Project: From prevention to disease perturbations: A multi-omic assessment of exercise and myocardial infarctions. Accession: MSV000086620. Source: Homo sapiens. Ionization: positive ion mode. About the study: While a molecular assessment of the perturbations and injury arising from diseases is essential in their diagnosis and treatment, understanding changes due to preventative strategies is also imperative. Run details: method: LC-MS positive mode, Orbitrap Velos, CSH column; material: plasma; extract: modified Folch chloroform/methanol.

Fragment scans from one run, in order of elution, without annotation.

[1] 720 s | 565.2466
509.315 <100%> / 335.240 <19%> / 453.142 <8%> / 279.238 <7%> / 508.672 <5%>

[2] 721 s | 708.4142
621.280 <100%> / 622.298 <99%> / 626.337 <10%> / 402.245 <9%> / 666.681 <8%> / 690.602 <7%> / 278.184 <7%> / 671.443 <6%> / 689.988 <5%> / 393.748 <5%> / 620.279 <5%> / 565.265 <4%> / 650.568 <4%> / 561.609 <4%>

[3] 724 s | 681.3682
622.322 <100%> / 621.371 <54%> / 681.371 <49%> / 500.524 <19%> / 262.234 <18%> / 501.474 <15%> / 475.249 <13%> / 624.935 <8%> / 639.440 <8%> / 640.877 <7%> / 535.704 <7%> / 663.461 <7%> / 518.499 <6%> / 565.484 <6%>

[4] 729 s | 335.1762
279.100 <100%> / 271.187 <51%> / 243.181 <45%> / 222.989 <22%> / 213.123 <10%> / 277.170 <9%> / 281.095 <9%> / 215.066 <7%> / 205.097 <5%>

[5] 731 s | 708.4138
622.342 <100%> / 698.844 <50%> / 621.497 <49%> / 648.410 <33%> / 623.515 <30%> / 664.507 <15%> / 690.298 <14%> / 619.463 <13%> / 626.804 <11%> / 666.304 <11%> / 646.800 <10%> / 588.576 <10%> / 649.302 <8%> / 692.665 <7%>

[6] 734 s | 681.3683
622.285 <100%> / 621.380 <70%> / 262.207 <65%> / 500.518 <58%> / 663.643 <54%> / 662.967 <53%> / 596.442 <51%> / 518.516 <50%> / 623.290 <48%> / 672.986 <44%> / 501.580 <30%> / 620.523 <30%> / 636.808 <28%> / 664.509 <23%>

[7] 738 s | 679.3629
662.540 <100%> / 661.615 <53%> / 621.385 <35%> / 594.216 <23%> / 643.621 <9%> / 619.708 <9%> / 545.391 <8%> / 663.361 <7%> / 594.902 <6%> / 619.102 <5%> / 353.097 <5%> / 568.135 <5%> / 670.393 <5%> / 604.385 <4%>

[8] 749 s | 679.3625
662.519 <100%> / 661.829 <51%> / 621.496 <37%> / 594.100 <23%> / 619.400 <22%> / 660.951 <14%> / 620.756 <14%> / 618.737 <12%> / 421.379 <11%> / 643.166 <9%> / 513.224 <6%> / 597.458 <5%> / 549.369 <5%> / 647.467 <5%>

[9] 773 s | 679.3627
661.391 <100%> / 662.451 <90%> / 621.236 <25%> / 619.333 <19%> / 594.260 <12%> / 594.913 <11%> / 635.327 <6%> / 622.021 <5%> / 593.638 <5%> / 513.209 <5%> / 597.021 <4%>

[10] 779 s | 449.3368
431.302 <100%> / 449.333 <88%> / 389.095 <18%> / 364.834 <17%> / 393.232 <16%> / 421.284 <15%> / 413.233 <13%> / 290.270 <13%> / 367.118 <13%> / 391.099 <12%> / 432.348 <11%> / 440.328 <9%> / 289.042 <9%> / 390.107 <8%>

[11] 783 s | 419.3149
275.077 <100%> / 127.092 <89%> / 293.119 <35%> / 85.116 <29%> / 71.096 <11%> / 149.021 <8%> / 289.059 <7%> / 261.178 <6%> / 141.142 <5%>

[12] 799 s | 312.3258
294.262 <100%> / 227.027 <61%> / 295.355 <31%> / 252.161 <24%> / 253.121 <23%> / 276.276 <14%> / 256.049 <13%> / 254.032 <13%> / 123.069 <12%> / 221.186 <10%> / 178.840 <10%> / 279.109 <9%> / 228.247 <8%> / 164.091 <7%>

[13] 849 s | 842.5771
782.223 <100%> / 698.560 <83%> / 757.154 <78%> / 757.804 <68%> / 624.281 <65%> / 760.630 <64%> / 823.892 <54%> / 824.728 <50%> / 783.407 <40%> / 722.327 <35%> / 798.388 <34%> / 586.712 <24%> / 765.321 <23%> / 807.707 <22%>

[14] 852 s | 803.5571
219.130 <100%> / 220.134 <84%> / 786.455 <61%> / 785.754 <18%> / 221.132 <18%> / 730.378 <13%> / 184.098 <6%> / 204.189 <6%> / 784.744 <5%> / 203.135 <5%> / 729.410 <4%>

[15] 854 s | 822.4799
604.328 <100%> / 766.572 <58%> / 386.092 <10%> / 763.604 <7%> / 762.621 <7%> / 518.370 <7%>

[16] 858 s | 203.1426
175.145 <100%> / 185.191 <90%> / 143.074 <48%> / 188.229 <35%> / 121.139 <33%> / 187.034 <26%> / 162.056 <26%> / 150.048 <18%> / 170.194 <17%> / 81.104 <15%> / 133.165 <15%> / 83.118 <10%> / 99.024 <8%> / 159.078 <8%>

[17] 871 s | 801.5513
184.073 <100%> / 618.457 <21%> / 146.982 <19%> / 185.077 <11%> / 596.473 <7%>

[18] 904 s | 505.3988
496.995 <100%> / 487.557 <45%> / 433.454 <18%> / 420.898 <17%> / 445.434 <15%> / 447.470 <13%> / 423.266 <12%> / 453.453 <12%> / 249.178 <12%> / 431.243 <11%> / 373.319 <10%> / 365.212 <10%> / 460.893 <9%> / 470.239 <8%>

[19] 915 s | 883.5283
623.476 <100%> / 282.961 <86%> / 601.490 <42%> / 641.478 <8%>

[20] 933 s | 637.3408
431.144 <100%> / 375.071 <41%> / 367.218 <12%> / 353.167 <6%> / 385.208 <4%> / 337.195 <4%> / 311.126 <4%> / 581.258 <4%>

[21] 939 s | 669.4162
611.456 <100%> / 651.706 <16%> / 609.340 <10%> / 652.577 <7%> / 640.673 <6%> / 612.291 <6%> / 651.051 <5%> / 544.503 <5%> / 311.156 <4%> / 493.265 <4%>

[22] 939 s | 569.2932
457.169 <100%> / 401.107 <19%> / 513.232 <15%>

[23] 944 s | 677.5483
184.073 <100%> / 185.077 <27%> / 186.077 <11%>

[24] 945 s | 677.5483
184.071 <100%> / 185.029 <22%> / 658.550 <11%>

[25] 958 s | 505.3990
496.786 <100%> / 487.375 <42%> / 497.399 <18%> / 445.259 <17%> / 488.467 <17%> / 461.195 <8%> / 469.261 <7%> / 486.458 <7%> / 281.108 <7%> / 392.183 <6%> / 171.080 <6%> / 429.296 <5%> / 447.418 <5%> / 414.678 <5%>

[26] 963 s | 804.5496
184.001 <100%> / 744.488 <54%> / 745.455 <30%> / 620.452 <9%> / 743.608 <5%> / 621.477 <5%>

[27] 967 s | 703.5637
184.086 <100%> / 184.993 <20%> / 684.584 <12%> / 685.583 <4%>

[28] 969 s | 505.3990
496.891 <100%> / 487.506 <57%> / 488.396 <23%> / 497.514 <14%> / 486.466 <10%> / 445.390 <8%> / 393.003 <7%> / 446.333 <6%> / 459.407 <6%> / 482.712 <6%> / 405.290 <5%> / 447.237 <4%>

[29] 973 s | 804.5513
184.085 <100%> / 744.557 <51%> / 745.559 <37%> / 620.529 <9%> / 743.641 <6%> / 621.524 <6%>

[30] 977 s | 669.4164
611.406 <100%> / 652.770 <4%>

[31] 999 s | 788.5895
184.001 <100%> / 647.484 <58%> / 730.632 <42%> / 771.611 <28%> / 729.512 <24%> / 502.420 <23%> / 752.524 <11%> / 605.381 <9%> / 770.574 <8%> / 608.578 <8%> / 577.548 <8%> / 526.278 <6%> / 728.530 <6%> / 753.649 <4%>

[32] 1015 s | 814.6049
755.483 <100%> / 756.584 <68%> / 631.479 <8%> / 796.731 <7%> / 603.612 <5%>

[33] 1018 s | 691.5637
184.004 <100%> / 185.002 <20%> / 672.559 <11%> / 673.518 <5%>

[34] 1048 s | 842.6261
804.550 <100%> / 784.616 <47%> / 805.596 <22%> / 757.563 <18%> / 783.537 <15%> / 659.454 <12%> / 502.295 <8%> / 771.444 <6%> / 756.620 <5%>

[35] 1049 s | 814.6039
184.073 <100%> / 502.330 <50%> / 503.332 <23%> / 796.568 <9%> / 124.999 <7%> / 526.326 <7%> / 504.337 <5%> / 631.466 <5%> / 146.981 <5%> / 104.106 <4%> / 670.539 <4%>

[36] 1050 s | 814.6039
673.593 <100%> / 502.375 <31%> / 674.622 <24%> / 756.631 <21%> / 755.577 <17%> / 503.358 <16%> / 796.648 <16%> / 629.696 <8%> / 504.359 <7%> / 687.144 <7%> / 184.061 <6%> / 662.540 <6%> / 784.100 <4%> / 524.584 <4%>

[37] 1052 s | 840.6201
782.503 <100%> / 781.434 <26%> / 804.575 <21%> / 657.342 <12%> / 805.547 <8%> / 502.405 <7%> / 780.638 <5%>

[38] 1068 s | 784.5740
184.050 <100%> / 185.056 <22%> / 784.574 <12%> / 186.015 <9%> / 725.498 <8%>

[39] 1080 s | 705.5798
184.045 <100%> / 184.966 <20%> / 686.527 <13%>

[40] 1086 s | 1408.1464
184.073 <100%> / 185.077 <11%> / 125.000 <11%>

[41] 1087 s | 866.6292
808.608 <100%> / 848.734 <21%> / 807.538 <14%>

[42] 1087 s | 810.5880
184.073 <100%> / 185.077 <26%> / 186.078 <15%> / 125.000 <4%>

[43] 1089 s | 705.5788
184.072 <100%> / 185.001 <20%> / 686.581 <13%>

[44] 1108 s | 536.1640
281.051 <100%> / 299.062 <42%> / 149.045 <38%> / 415.037 <29%> / 147.066 <23%> / 326.966 <19%> / 341.018 <16%> / 344.977 <15%> / 221.085 <14%> / 223.064 <8%> / 359.029 <7%>

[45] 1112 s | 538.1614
283.048 <100%> / 281.051 <97%> / 417.035 <75%> / 149.045 <58%> / 282.052 <46%> / 301.059 <43%> / 299.062 <38%> / 147.066 <35%> / 343.015 <23%> / 328.963 <20%> / 300.062 <19%> / 221.085 <18%> / 151.042 <16%> / 416.037 <15%>

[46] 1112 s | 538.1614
521.104 <100%> / 505.090 <42%> / 520.318 <15%> / 283.012 <10%> / 281.028 <9%> / 504.209 <6%> / 282.027 <5%>

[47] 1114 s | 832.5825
772.537 <100%> / 183.999 <82%> / 773.492 <42%> / 648.496 <14%> / 771.708 <12%> / 649.512 <7%>

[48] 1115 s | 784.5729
184.060 <100%> / 743.541 <57%> / 185.074 <47%> / 645.557 <47%> / 186.023 <46%> / 187.067 <11%> / 663.553 <4%>

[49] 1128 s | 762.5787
184.064 <100%> / 185.024 <45%> / 186.007 <41%> / 187.055 <9%>

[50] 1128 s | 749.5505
624.439 <100%> / 388.257 <50%> / 390.261 <32%> / 391.236 <29%> / 184.053 <27%> / 730.745 <20%> / 389.438 <17%> / 359.295 <13%> / 362.287 <9%> / 623.617 <8%> / 502.341 <8%> / 719.524 <8%> / 620.952 <8%> / 731.565 <7%>

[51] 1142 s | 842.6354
184.073 <100%> / 659.501 <70%> / 146.982 <29%> / 637.521 <14%> / 783.492 <10%> / 513.230 <5%> / 185.019 <4%> / 747.447 <4%>

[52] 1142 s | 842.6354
784.579 <100%> / 783.450 <79%> / 659.466 <11%>

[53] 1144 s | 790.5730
184.045 <100%> / 649.504 <49%> / 550.297 <14%> / 746.512 <7%> / 648.569 <6%> / 731.488 <6%> / 747.463 <4%>

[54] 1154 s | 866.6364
808.587 <100%> / 806.593 <28%> / 528.324 <13%> / 807.598 <9%> / 502.402 <7%>

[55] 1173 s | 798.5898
184.023 <100%> / 185.021 <22%> / 186.016 <7%>

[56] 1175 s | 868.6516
184.073 <100%> / 309.280 <22%> / 528.338 <17%> / 307.260 <16%> / 146.982 <16%> / 616.979 <15%> / 650.648 <12%> / 482.485 <12%> / 559.971 <11%> / 418.905 <11%> / 362.794 <11%> / 847.738 <10%> / 409.758 <10%> / 745.607 <10%>

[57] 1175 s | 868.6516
810.660 <100%> / 809.474 <36%> / 808.624 <26%> / 685.568 <9%> / 832.568 <9%> / 806.718 <6%> / 807.896 <6%> / 528.373 <6%> / 309.314 <5%> / 818.621 <5%> / 463.388 <5%> / 833.933 <4%> / 851.622 <4%>

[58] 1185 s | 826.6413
767.623 <100%> / 768.661 <100%> / 184.150 <34%> / 464.328 <18%> / 826.638 <18%> / 766.858 <18%> / 765.845 <18%> / 462.434 <14%> / 741.393 <10%> / 764.655 <9%> / 463.296 <8%> / 552.751 <8%> / 806.870 <7%> / 788.558 <7%>

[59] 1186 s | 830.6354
647.563 <100%> / 184.073 <75%> / 647.436 <70%> / 146.982 <34%> / 771.559 <24%> / 445.270 <17%> / 646.550 <14%> / 504.341 <8%> / 625.512 <6%> / 528.342 <5%> / 104.107 <5%> / 185.078 <4%> / 771.431 <4%>

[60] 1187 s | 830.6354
771.571 <100%> / 647.497 <27%> / 772.623 <11%> / 770.664 <10%> / 504.337 <9%> / 790.618 <4%>

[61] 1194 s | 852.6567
793.554 <100%> / 794.644 <67%> / 490.448 <20%> / 669.542 <12%> / 792.602 <12%> / 834.853 <11%> / 835.552 <9%> / 832.880 <9%> / 579.537 <8%> / 478.399 <7%> / 480.462 <7%> / 816.693 <5%> / 790.740 <5%> / 464.412 <4%>

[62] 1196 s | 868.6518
184.073 <100%> / 490.368 <7%> / 273.043 <5%> / 624.228 <5%> / 324.838 <5%> / 769.557 <4%> / 356.970 <4%> / 180.920 <4%> / 249.203 <4%> / 122.996 <4%> / 260.759 <4%>

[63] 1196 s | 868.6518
810.709 <100%> / 809.639 <7%> / 808.499 <6%> / 490.477 <5%>

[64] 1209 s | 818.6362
760.573 <100%> / 184.036 <22%> / 759.597 <14%> / 758.555 <5%>

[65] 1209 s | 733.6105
184.025 <100%> / 185.027 <17%> / 714.598 <14%>

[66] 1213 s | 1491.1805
943.561 <100%> / 760.568 <84%> / 731.543 <56%> / 774.577 <10%>

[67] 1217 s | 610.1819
355.070 <100%> / 221.084 <37%> / 281.051 <28%> / 266.999 <23%> / 285.010 <22%> / 400.985 <19%> / 149.045 <14%> / 299.062 <11%> / 415.037 <11%> / 147.066 <9%> / 239.095 <7%> / 326.966 <5%>

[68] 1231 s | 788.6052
184.008 <100%> / 184.993 <29%> / 186.061 <11%>

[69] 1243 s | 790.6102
184.073 <100%> / 186.078 <44%> / 185.077 <42%> / 187.081 <9%>

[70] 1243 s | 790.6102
184.005 <100%> / 185.020 <45%> / 186.021 <42%> / 186.985 <10%>

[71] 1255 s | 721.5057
184.073 <100%> / 185.077 <25%> / 186.078 <13%> / 280.299 <6%>

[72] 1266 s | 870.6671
184.073 <100%>

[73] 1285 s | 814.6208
184.020 <100%> / 185.042 <21%> / 771.459 <7%> / 186.037 <5%> / 796.589 <5%>

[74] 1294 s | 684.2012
341.018 <100%> / 355.070 <55%> / 359.029 <43%> / 221.085 <41%> / 429.089 <32%> / 149.045 <19%> / 281.051 <18%> / 225.043 <17%> / 400.985 <14%> / 207.033 <12%> / 147.066 <11%> / 285.010 <11%> / 266.999 <10%> / 299.062 <8%>

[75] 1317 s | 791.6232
184.073 <100%> / 185.077 <32%> / 186.078 <22%>

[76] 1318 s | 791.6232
184.011 <100%> / 184.997 <34%> / 186.021 <21%> / 761.827 <8%>

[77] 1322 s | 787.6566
184.039 <100%> / 769.696 <28%> / 185.005 <24%> / 186.025 <12%>

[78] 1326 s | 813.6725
184.014 <100%> / 185.038 <28%> / 795.636 <25%> / 186.123 <9%>

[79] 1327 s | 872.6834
184.073 <100%> / 309.278 <15%> / 124.999 <5%> / 146.981 <5%>

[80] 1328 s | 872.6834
813.735 <100%> / 814.818 <61%> / 812.686 <17%> / 842.004 <16%> / 309.319 <15%> / 689.482 <12%> / 184.049 <12%> / 842.884 <11%> / 833.799 <8%> / 790.672 <8%> / 854.791 <8%> / 855.831 <5%> / 837.826 <4%>

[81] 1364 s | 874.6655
814.709 <100%> / 815.623 <43%> / 184.036 <32%> / 813.900 <11%> / 526.351 <8%>

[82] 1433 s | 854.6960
184.022 <100%> / 854.703 <26%> / 795.647 <17%> / 794.665 <17%> / 185.012 <5%>

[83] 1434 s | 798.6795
184.073 <100%> / 185.077 <9%> / 125.000 <5%>

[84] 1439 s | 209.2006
149.041 <100%> / 190.960 <81%> / 167.053 <45%> / 182.188 <26%> / 139.126 <23%> / 153.159 <4%>

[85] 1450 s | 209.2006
149.035 <100%> / 191.042 <88%> / 167.025 <54%> / 182.220 <22%> / 139.135 <17%>

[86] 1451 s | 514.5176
497.327 <100%> / 514.524 <25%> / 505.653 <14%> / 496.423 <9%> / 454.294 <5%> / 427.337 <4%>

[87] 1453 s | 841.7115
184.024 <100%> / 781.704 <49%> / 823.750 <31%> / 841.719 <24%> / 782.700 <14%> / 780.684 <9%> / 794.621 <6%>

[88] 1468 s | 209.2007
149.016 <100%> / 191.001 <76%> / 167.038 <53%> / 182.105 <24%> / 139.081 <24%> / 153.196 <5%>

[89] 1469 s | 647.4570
647.459 <100%> / 441.292 <13%> / 347.177 <5%> / 591.396 <3%> / 442.295 <3%> / 385.230 <2%> / 403.240 <1%> / 592.400 <1%> / 147.117 <1%> / 189.164 <1%> / 348.181 <1%> / 291.115 <1%>

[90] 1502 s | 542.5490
500.319 <100%> / 312.298 <90%> / 256.263 <68%> / 257.267 <63%> / 243.015 <45%> / 501.315 <42%> / 253.035 <40%> / 311.294 <34%> / 139.007 <26%> / 283.264 <26%> / 110.907 <25%> / 446.747 <25%> / 351.965 <24%> / 470.264 <23%>

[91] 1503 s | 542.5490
525.398 <100%> / 524.523 <48%> / 507.501 <35%> / 495.310 <23%> / 311.355 <15%> / 312.285 <13%> / 484.404 <12%> / 500.375 <12%> / 415.848 <9%> / 526.433 <8%> / 483.305 <8%> / 498.290 <8%> / 284.298 <7%> / 482.334 <7%>
